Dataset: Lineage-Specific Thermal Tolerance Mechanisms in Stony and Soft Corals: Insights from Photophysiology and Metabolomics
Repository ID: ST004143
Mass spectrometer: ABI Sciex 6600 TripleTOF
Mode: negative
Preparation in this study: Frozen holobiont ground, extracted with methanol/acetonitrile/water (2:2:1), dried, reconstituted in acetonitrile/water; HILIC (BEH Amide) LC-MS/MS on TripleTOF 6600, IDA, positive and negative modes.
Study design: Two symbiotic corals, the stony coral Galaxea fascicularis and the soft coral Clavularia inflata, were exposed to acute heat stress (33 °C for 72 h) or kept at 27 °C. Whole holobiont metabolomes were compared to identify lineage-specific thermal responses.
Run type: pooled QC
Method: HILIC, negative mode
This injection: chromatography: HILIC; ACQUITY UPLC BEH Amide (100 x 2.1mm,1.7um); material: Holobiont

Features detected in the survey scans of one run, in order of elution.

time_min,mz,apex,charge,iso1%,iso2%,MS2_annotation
2.93,546.338,2.0e5,1,33,9,
2.93,620.374,1.3e5,1,38,11,
2.95,671.507,8.8e4,1,43,14,
2.95,602.295,5.4e4,1,30,54,
2.97,657.493,7.4e5,1,42,13,
2.97,258.060,5.5e4,1,9,-,C10H12NO7-
2.97,751.413,5.5e4,1,50,93,
2.98,913.573,2.4e5,1,57,18,
2.98,570.315,2.2e5,1,32,41,
2.98,911.557,6.7e4,1,52,-,
3.01,464.311,2.6e6,1,26,5,C23H47NO6P-
3.01,558.229,8.3e4,1,44,81,
3.01,901.596,5.0e4,1,42,12,
3.01,929.626,4.7e4,1,49,-,C46H95N2O12P2-
3.02,462.295,7.3e5,1,27,-,C23H45NO6P-
3.02,204.050,1.3e5,1,9,-,C7H10NO6-
3.02,586.358,6.4e4,1,30,38,
3.02,337.102,5.3e4,-,-,-,
3.03,558.327,2.8e5,1,28,38,
3.03,524.331,1.0e5,1,28,34,
3.03,530.296,9.3e4,-,-,-,
3.03,450.294,9.0e4,1,23,-,C22H45NO6P-
3.03,530.201,5.9e4,1,33,82,
3.03,500.273,4.9e4,1,31,-,
3.03,544.300,4.7e4,1,29,-,
3.03,1017.480,4.5e4,1,64,79,
3.04,548.373,4.8e4,1,32,-,
3.04,989.457,4.6e4,1,65,107,
3.05,436.280,3.7e6,1,24,4,C21H43NO6P-
3.05,873.566,1.3e5,1,50,10,C42H87N2O12P2-
3.06,959.639,8.0e4,1,52,14,
3.06,518.272,6.3e4,1,27,-,
3.07,582.373,8.9e5,1,33,8,
3.07,508.336,8.5e4,1,25,6,C25H51NO7P-
3.08,596.423,6.6e4,1,32,6,
3.09,273.054,1.7e5,1,14,7,
3.09,195.004,6.6e4,1,10,-,
3.13,568.395,1.8e6,1,31,8,
3.13,641.499,2.2e5,1,43,13,
3.13,494.357,1.6e5,1,29,5,
